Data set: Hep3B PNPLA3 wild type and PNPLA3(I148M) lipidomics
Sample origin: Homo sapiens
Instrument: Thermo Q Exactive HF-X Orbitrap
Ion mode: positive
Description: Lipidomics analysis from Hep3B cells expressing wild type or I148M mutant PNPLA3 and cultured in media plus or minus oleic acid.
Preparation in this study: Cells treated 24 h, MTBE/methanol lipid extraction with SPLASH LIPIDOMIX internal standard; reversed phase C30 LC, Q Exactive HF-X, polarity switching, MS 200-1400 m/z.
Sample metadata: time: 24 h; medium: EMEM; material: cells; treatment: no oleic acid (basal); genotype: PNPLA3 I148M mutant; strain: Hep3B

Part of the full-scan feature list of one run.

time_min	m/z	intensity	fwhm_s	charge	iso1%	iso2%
15.88	602.5868	2.2e7	5	1	45	21
15.89	642.5793	1.6e7	6	1	48	10
15.89	806.6479	9.5e6	7	1	52	15
15.91	784.6659	2.9e7	6	1	54	16
15.91	766.6551	9.5e6	5	1	53	14
15.95	850.6309	9.0e6	7	1	61	20
16.03	787.6686	1.6e8	19	1	49	13
16.04	809.6505	1.3e7	18	1	49	15
16.04	842.6629	1.0e7	24	-	-	-
16.13	790.6311	1.5e7	17	1	47	12
16.13	656.5948	1.0e7	6	1	59	15
16.13	634.6129	1.0e7	6	1	46	9
16.13	616.6029	7.8e6	6	1	53	12
16.15	816.6475	2.2e7	28	1	52	15
16.18	824.6155	3.0e7	6	1	55	17
16.18	810.6843	9.3e6	5	1	59	19
16.31	835.6658	1.1e7	12	1	56	19
16.33	813.6841	1.4e8	17	1	52	19
16.44	645.5425	1.2e7	13	1	43	11
16.46	1136.8027	3.6e7	6	1	67	26
16.49	666.6026	9.8e6	6	1	57	-
16.49	827.7000	7.6e6	13	-	-	-
16.53	614.5716	1.7e7	5	1	42	7
16.53	619.5269	1.4e7	6	1	42	10
16.53	798.6814	1.2e7	7	1	46	15
16.53	1216.0649	8.8e6	5	1	78	35
16.55	640.5872	1.4e7	5	1	46	11
16.55	634.6131	1.2e7	5	1	45	15
16.55	341.3048	1.1e7	4	1	24	-
16.55	616.6025	9.2e6	5	1	48	19
16.70	648.6287	9.0e7	5	1	49	12
16.70	630.6181	7.6e7	5	1	47	17
16.70	670.6104	4.5e7	6	1	49	12
16.70	692.6660	1.4e7	6	1	42	10
16.76	801.6843	5.6e7	17	1	50	14
16.76	967.8797	1.5e7	6	1	75	28
16.87	606.6177	1.2e7	5	1	44	9
16.88	622.6131	3.5e7	5	1	43	11
16.88	604.6025	3.1e7	5	1	45	-
16.88	644.5951	2.4e7	5	1	47	10
17.07	812.6974	7.1e7	5	1	52	16
17.07	794.6866	2.0e7	5	1	53	15
17.07	834.6790	1.8e7	5	1	51	16
17.10	841.7156	1.0e7	16	1	54	16
17.11	648.6288	7.9e7	5	1	46	12
17.11	630.6183	6.2e7	5	1	44	14
17.11	670.6106	3.8e7	6	1	46	11
17.11	692.6662	1.1e7	5	1	45	11
17.29	852.6464	2.1e7	5	1	56	19
17.31	815.7000	2.4e8	14	1	53	15
17.31	837.6816	2.1e7	11	1	53	16
17.34	967.8798	3.0e7	6	1	73	26
17.44	636.6288	1.7e7	7	1	47	11
17.44	618.6183	1.5e7	7	1	46	19
17.44	658.6111	1.3e7	7	1	45	11
17.48	1266.1310	1.1e7	6	1	92	43
17.90	650.6444	1.3e8	5	1	46	11
17.90	632.6339	1.1e8	5	1	48	21
17.90	672.6263	4.5e7	5	1	50	11
17.90	694.6817	1.1e7	5	1	46	12
18.19	812.6550	1.5e7	6	1	59	17
18.31	1414.9749	1.5e7	8	1	85	41
18.36	738.6605	1.2e7	9	1	53	15
18.42	1440.9901	1.6e7	10	1	85	39
18.52	882.7330	5.3e7	5	1	64	23
18.52	814.6915	7.8e6	6	-	-	-
18.54	1467.0053	1.0e7	8	1	92	44
18.60	764.6760	1.3e7	21	1	58	-
18.60	636.6651	1.1e7	4	1	45	11
18.64	1390.9750	8.1e6	11	1	82	36
18.72	1416.9899	3.0e7	9	1	88	43
18.74	866.7230	4.1e7	7	1	70	25
18.74	790.6916	1.2e7	12	1	57	-
18.74	871.6782	7.6e6	7	1	35	9
18.76	840.7073	4.4e7	5	1	58	-
18.79	1443.0057	4.2e7	9	1	89	41
18.79	892.7386	2.0e7	11	1	79	31
18.89	942.7541	1.7e7	4	1	73	-
18.91	1469.0211	2.3e7	9	1	87	44
18.98	816.7070	2.5e7	6	1	57	-
18.98	842.7227	2.4e7	9	1	68	-
19.04	797.6623	1.6e7	18	1	54	17
19.06	521.4561	1.5e7	8	1	34	-
19.07	766.6914	2.3e8	7	1	54	15
19.07	792.7070	1.8e8	12	1	59	18
19.07	771.6465	2.0e7	9	1	50	15
19.09	740.6758	9.9e7	5	1	51	13
19.09	495.4404	1.3e7	6	1	38	6
19.12	968.7694	3.1e7	4	1	68	33
19.12	1419.0050	1.6e7	12	1	80	40
19.12	918.7538	1.4e7	6	1	65	-
19.16	818.7227	7.4e7	25	1	63	-
19.16	1445.0208	4.0e7	11	1	89	45
19.16	823.6781	7.8e6	20	1	54	-
19.20	868.7383	8.9e7	6	1	69	-
19.20	842.7227	6.8e7	5	1	61	-
19.20	873.6932	8.2e6	6	1	61	-
19.26	1471.0366	3.6e7	9	1	85	39
19.30	880.7173	1.6e8	5	1	66	22
19.30	863.6909	5.8e7	5	1	64	22
19.30	907.7275	2.0e7	5	1	67	24
19.30	885.6726	1.2e7	5	1	66	20
19.32	944.7698	4.8e7	5	1	69	25
19.34	970.7854	2.2e7	9	1	80	32
19.38	806.7228	5.9e7	9	1	58	19
19.40	920.7697	1.0e8	12	1	74	-
19.40	780.7071	6.9e7	6	1	57	16
19.40	899.7095	1.7e7	8	1	65	-
19.40	915.6836	7.7e6	8	1	57	-
19.41	894.7541	3.0e8	7	1	65	-
19.41	868.7385	2.5e8	5	1	62	-
19.41	754.6915	2.0e7	5	1	52	14
19.41	873.6935	1.5e7	5	1	57	-
19.46	833.7415	1.5e7	17	-	-	-
19.49	946.7854	3.1e7	12	1	81	-
19.52	832.7385	2.3e7	17	-	-	-
19.52	882.7544	1.7e7	7	1	63	-
19.52	858.7542	1.2e7	14	-	-	-
19.52	856.7391	8.8e6	4	1	56	-
19.52	925.7251	8.0e6	13	1	67	-
19.58	972.8008	1.3e7	11	1	77	-
19.59	1447.0363	1.2e7	11	1	88	41
19.59	901.7246	9.9e6	7	1	68	25
19.59	1473.0516	9.0e6	8	1	83	44
19.61	844.7386	1.4e8	4	1	61	-
19.61	875.7092	1.5e7	6	1	58	22
19.61	849.6938	9.5e6	5	1	62	-
19.62	870.7542	2.4e8	6	1	62	22
19.62	896.7697	1.6e8	7	1	68	25
19.62	923.7875	3.5e7	7	1	46	13
19.65	825.6938	1.9e7	17	1	55	20
19.66	575.5029	2.9e7	6	1	34	-
19.66	1649.4575	9.8e6	4	1	110	60
19.66	934.7850	8.2e6	6	1	67	-
19.68	820.7382	8.1e8	11	1	60	18
19.68	1623.4431	2.3e7	8	1	120	75
19.69	794.7227	1.1e9	7	1	55	16
19.69	549.4873	5.7e7	8	1	43	-
19.69	1597.4277	4.3e7	6	1	107	69
19.69	521.4561	3.9e7	8	1	39	-
19.69	908.7694	2.4e7	6	1	65	-
19.69	799.6779	1.9e7	10	1	53	17
19.71	1571.4122	4.7e7	5	1	118	70
19.71	577.5187	1.5e7	7	1	52	12
19.72	768.7071	4.8e8	5	1	52	15
19.72	523.4719	5.2e7	6	1	33	8
19.72	495.4403	4.6e7	6	1	38	8
19.72	1545.3963	3.1e7	4	1	100	57
19.72	547.4716	1.9e7	10	1	39	-
19.72	882.7540	1.5e7	5	1	60	-
19.72	1519.3806	8.7e6	4	1	129	65
19.74	551.5032	1.5e7	5	1	37	-
19.74	773.6621	9.7e6	6	1	55	20
19.78	846.7539	3.9e8	18	1	61	19
19.78	922.7850	9.0e7	7	1	69	27
19.80	896.7694	2.7e8	5	1	67	-
19.80	901.7247	7.9e6	5	1	84	-
19.80	573.4871	7.7e6	7	1	30	-
19.82	870.7540	2.5e8	5	1	61	-
19.82	875.7093	1.2e7	5	1	57	-
19.82	1024.8323	9.3e6	5	1	68	30
19.85	998.8164	2.9e7	5	1	69	31
19.89	782.7228	3.1e7	5	1	50	15
19.90	872.7691	2.1e8	15	1	66	21
19.90	884.7695	4.1e7	5	1	64	-
19.90	910.7852	2.9e7	8	1	71	27
19.90	858.7540	1.9e7	4	1	63	-
19.90	851.7096	1.4e7	12	1	59	-
19.90	877.7245	1.1e7	8	1	69	-
19.93	972.8008	1.5e7	5	1	76	-
19.94	948.8009	1.5e8	5	1	74	26
19.94	860.7696	1.2e8	13	1	64	22
19.94	839.7096	1.0e7	12	1	57	18
19.97	922.7854	6.2e8	5	1	68	-
19.97	834.7541	3.1e8	8	1	57	19
19.97	927.7406	1.6e7	5	1	60	-
19.97	563.5030	1.2e7	6	1	37	-
19.97	535.4716	9.2e6	7	1	46	-
19.99	808.7384	3.1e8	6	1	57	18
19.99	813.6935	9.8e6	9	1	54	20
19.99	1713.4902	8.0e6	5	1	122	88
20.00	896.7697	6.6e8	5	1	63	-
20.00	782.7226	1.0e8	5	1	55	14
20.00	551.5031	1.4e7	5	1	42	-
20.00	523.4716	8.2e6	5	-	-	-
20.02	901.7249	2.0e7	5	1	55	-
20.03	974.8165	2.9e7	5	1	74	-
20.05	886.7851	3.5e7	11	1	72	26
20.05	1000.8323	1.7e7	7	1	71	33
20.05	936.8004	1.0e7	10	1	69	-
20.06	820.7383	5.4e7	5	-	-	-
20.09	950.8161	9.6e7	9	1	76	29
20.12	929.7559	1.6e7	6	1	62	25
20.14	903.7406	2.4e7	5	1	70	18
20.15	898.7853	6.4e8	5	1	64	23
20.15	924.8008	4.1e8	7	1	70	24
20.15	796.7382	2.3e7	4	1	56	-
20.15	976.8313	2.2e7	4	1	77	30
20.15	912.7998	1.3e7	6	1	69	23
20.15	953.8249	8.0e6	8	-	-	-
20.18	872.7697	3.2e8	4	1	61	-
20.18	1729.5230	1.5e7	4	1	109	-
20.18	1755.5356	1.3e7	4	1	109	64
20.18	879.7400	8.8e6	4	1	59	-
20.19	874.7844	7.3e8	5	1	59	-
20.19	829.7978	4.8e8	4	1	56	16
20.19	877.7947	3.5e7	5	-	-	-
20.19	603.5341	2.5e7	5	1	51	-
20.19	1686.5572	1.4e7	4	1	104	77
20.19	1703.5069	1.0e7	4	1	104	-
20.21	1705.5203	3.4e7	5	1	115	71
20.21	1660.5381	3.3e7	4	1	120	65
20.21	570.5466	2.8e7	5	1	37	9
20.21	828.7911	2.6e7	5	-	-	-
20.22	1679.5061	7.5e7	5	1	123	67
20.22	1634.5212	2.3e7	4	1	116	71
20.24	848.7696	1.6e9	8	1	60	19
20.24	1653.4906	1.4e8	5	1	123	75
20.24	577.5187	9.0e7	5	1	38	10
20.24	575.5029	5.3e7	8	1	37	-
20.25	549.4873	1.3e8	7	1	39	-
20.27	822.7541	1.9e9	7	1	58	17
20.27	1627.4750	1.4e8	5	1	111	62
20.27	827.7096	1.3e7	10	1	67	33
20.29	796.7385	9.6e8	5	1	55	16
20.29	1601.4593	1.0e8	5	1	113	64
20.29	523.4718	9.5e7	6	1	38	8
20.29	551.5032	7.5e7	6	1	39	9
20.29	1575.4440	4.2e7	5	1	104	60
20.29	801.6943	1.0e7	5	1	59	-
20.31	950.8162	4.4e7	6	1	71	-
20.33	874.7853	7.6e8	6	1	63	20
20.33	924.8008	9.4e7	5	1	66	-
20.33	601.5185	1.5e7	12	1	58	-
20.33	1731.5360	1.1e7	8	1	105	-
20.36	853.7252	1.9e7	7	1	54	-
20.37	898.7853	7.8e7	5	1	66	-
20.37	938.8163	3.0e7	6	1	63	24
20.42	900.8009	3.8e8	6	1	64	23
20.42	810.7541	7.6e7	5	1	56	17
20.42	912.8009	3.0e7	8	1	63	-
20.42	879.7408	1.3e7	11	1	66	-
20.42	905.7561	1.1e7	5	1	74	26
20.45	888.8009	2.8e8	5	1	65	22
20.45	886.7851	1.9e7	5	1	69	-
20.45	976.8324	1.8e7	6	1	79	-
20.45	1719.5374	9.7e6	5	1	110	61
20.45	1733.5468	8.8e6	13	1	97	76
20.48	862.7856	9.5e8	6	1	62	20
20.48	1707.5373	2.1e7	5	1	130	83
20.48	589.5187	2.1e7	6	1	41	-
20.48	867.7407	2.1e7	6	1	65	20
20.48	918.8104	8.1e6	6	1	63	-
20.49	1681.5225	3.1e7	5	1	125	74
20.51	836.7700	9.4e8	5	1	59	18
20.51	950.8166	7.3e7	6	1	70	-
20.51	563.5030	4.4e7	6	1	40	-
20.51	1655.5065	2.9e7	5	1	130	68
20.51	841.7251	2.1e7	6	1	56	19
20.51	892.7950	8.5e6	7	1	67	15
20.53	537.4874	2.5e7	6	1	43	6
20.53	1629.4914	1.8e7	5	1	103	63
20.53	552.5064	1.1e7	5	-	-	-
20.54	810.7541	3.4e8	5	1	58	17
20.55	924.8009	1.5e8	5	1	65	-
20.55	815.7090	1.1e7	5	1	56	14
20.57	978.8478	1.4e8	5	1	77	33
20.57	1002.8479	1.3e7	5	1	75	-
20.60	952.8324	5.6e8	5	1	70	24
20.60	957.7873	2.0e7	5	1	65	25
20.63	926.8167	5.4e8	5	1	66	23
20.63	931.7725	1.7e7	5	1	66	28
20.64	369.3513	5.3e7	4	1	30	-
20.64	714.6178	5.0e7	4	1	50	15
20.64	914.8167	3.1e7	12	1	70	29
20.64	1411.2002	1.2e7	4	1	112	-
20.64	940.8308	1.1e7	7	1	65	33
20.64	686.6268	9.8e6	26	1	27	-
20.64	1004.8613	8.5e6	7	1	73	-
20.66	824.7692	4.0e7	4	1	57	-
20.66	907.7712	1.8e7	4	1	50	-
20.67	902.8165	1.0e9	5	1	65	23
20.67	1787.5980	1.9e7	4	1	114	64
20.69	603.5343	7.8e7	6	1	43	11
20.69	1761.5839	7.3e7	4	1	125	72
20.69	881.7562	2.7e7	4	1	56	18
20.69	1785.5850	9.6e6	4	1	106	-
20.69	932.8243	8.4e6	4	1	59	-
20.70	876.8011	2.5e9	5	1	61	19
20.70	1735.5693	1.8e8	4	1	120	77
20.70	900.8011	7.4e7	5	1	66	-
20.70	869.2601	8.5e6	4	-	-	-
20.70	884.4422	8.4e6	5	-	-	-
20.73	1709.5540	2.2e8	4	1	120	76
20.75	850.7855	2.7e9	5	1	59	18
20.75	1683.5380	2.7e8	5	1	116	72
20.75	577.5187	2.0e8	6	1	40	8
20.75	855.7406	1.8e7	6	1	54	28
20.75	858.0884	1.0e7	4	1	61	-
20.75	843.5745	1.0e7	4	-	-	-
20.78	551.5030	2.2e8	7	1	39	8
20.78	1657.5221	1.8e8	5	1	125	71
20.78	850.7084	9.2e6	6	-	-	-
20.81	824.7698	1.8e9	5	1	57	17
20.81	1631.5064	1.6e8	5	1	108	66
20.82	829.7248	2.2e7	7	1	53	25
20.82	579.5343	1.9e7	5	1	48	-
20.82	523.4717	1.1e7	5	1	28	-
20.82	549.4871	1.0e7	8	1	46	-
20.82	880.7947	9.0e6	6	1	48	20
20.82	1636.4566	7.9e6	4	1	111	81
20.84	902.8165	2.3e8	10	1	65	22
20.84	952.8317	1.5e7	5	1	73	-
20.85	966.8471	9.7e6	5	1	62	-
20.87	881.7562	1.1e7	5	1	62	-
20.88	940.8318	1.7e7	6	1	74	-
20.88	926.8166	1.3e7	5	1	69	-
20.90	838.7853	1.7e8	4	1	58	18
20.90	702.6218	2.0e7	57	-	-	-
20.91	928.8320	1.5e8	7	1	65	25
20.91	916.8322	1.5e8	5	1	68	23
20.91	954.8478	1.1e8	5	1	68	27
20.91	369.3513	2.4e7	4	1	28	-
20.91	690.6181	1.1e7	4	1	61	17
20.93	617.5498	1.0e7	4	1	33	13
20.94	890.8167	6.1e8	6	1	63	21
20.94	895.7722	1.7e7	6	1	71	19
20.94	1764.6022	8.7e6	4	1	70	26
20.96	914.8173	9.9e6	4	1	62	-
20.97	591.5343	2.9e7	6	1	41	10
20.97	1737.5853	1.6e7	4	1	115	69
20.97	978.8480	9.2e6	6	1	57	-
20.99	864.8013	8.7e8	5	1	61	19
20.99	869.7565	2.7e7	6	1	61	18
20.99	1711.5695	2.0e7	5	1	130	75
21.00	920.8258	1.0e7	6	1	63	25
21.00	885.7310	7.8e6	6	1	55	23
21.01	1006.8791	1.9e7	10	1	76	34
21.01	1685.5540	1.5e7	4	1	117	69
21.03	838.7857	4.8e8	5	1	57	17
21.03	565.5188	2.6e7	6	1	41	8
21.03	1659.5383	7.8e6	4	1	137	71
21.05	843.7410	2.1e7	5	1	59	19
21.05	952.8326	2.1e7	5	1	67	-
21.06	980.8638	1.1e8	6	1	72	28
21.09	369.3514	1.5e7	4	1	23	6
21.09	942.8481	1.1e7	10	1	72	30
21.09	742.6492	9.3e6	4	1	55	-
21.09	959.8034	7.7e6	4	1	64	24
21.10	954.8480	1.5e8	4	1	67	26
21.12	930.8479	4.9e8	4	1	69	25
21.12	935.8032	1.9e7	4	1	57	21
21.13	1817.6474	1.9e7	4	1	115	83
21.15	909.7881	2.6e7	6	1	68	23
21.15	631.5653	2.0e7	5	1	49	11
21.15	960.8568	9.8e6	5	1	73	30
21.16	904.8324	1.5e9	5	1	65	22
21.16	1791.6321	5.7e7	4	1	121	82
21.18	928.8318	3.1e7	5	1	74	-
21.18	603.5345	1.2e7	7	1	48	-
21.19	605.5499	7.6e7	6	1	42	10
21.19	1765.6166	6.6e7	4	1	128	79
21.21	878.8169	2.2e9	6	1	61	20
21.21	1739.6008	1.1e8	4	1	118	78
21.21	883.7718	2.9e7	5	1	59	20
21.21	934.8431	9.0e6	4	1	71	-
21.22	577.5187	5.1e7	6	1	43	-
21.24	1713.5852	8.8e7	5	1	121	79
21.25	579.5343	1.2e8	6	1	39	7
21.27	852.8012	1.8e9	5	1	59	18
21.27	1687.5693	9.0e7	4	1	109	69
21.27	551.5030	5.9e7	5	1	39	8
21.27	908.8251	9.1e6	5	1	63	23
21.28	857.7562	3.0e7	5	1	58	-
21.28	1501.3841	8.4e6	7	1	111	-
21.31	666.6187	2.7e7	6	1	60	14
21.31	1263.1709	1.8e7	6	1	101	39
21.33	369.3514	2.7e8	5	1	30	5
21.33	1211.1401	3.2e7	4	1	84	36
21.33	1807.6941	1.4e7	4	1	137	109
21.33	1289.1873	8.2e6	6	1	84	45
21.34	944.8638	3.1e7	7	1	66	24
21.34	692.6337	2.3e7	5	1	49	13
21.39	918.8484	1.6e8	5	1	65	24
21.39	956.8639	3.0e7	8	1	75	-
21.39	718.6488	1.3e7	6	1	48	15
21.39	923.8036	8.2e6	6	1	71	22
21.40	1006.8794	9.2e6	5	1	78	-
21.43	892.8328	3.1e8	5	1	64	21
21.43	897.7880	1.9e7	5	1	61	22
21.46	1008.8946	1.3e7	11	1	74	-
21.48	866.8172	2.0e8	5	1	60	19
21.48	871.7724	1.2e7	4	1	59	19
21.49	1291.2030	1.2e7	5	1	102	47
21.52	685.6240	1.9e7	253	-	-	-
21.52	1381.2504	1.2e7	4	1	105	54
21.54	744.6651	2.3e8	5	1	59	16
21.54	369.3514	1.9e8	5	1	30	4
21.54	1471.2965	3.7e7	5	1	108	67
21.54	983.8788	2.3e7	21	1	75	-
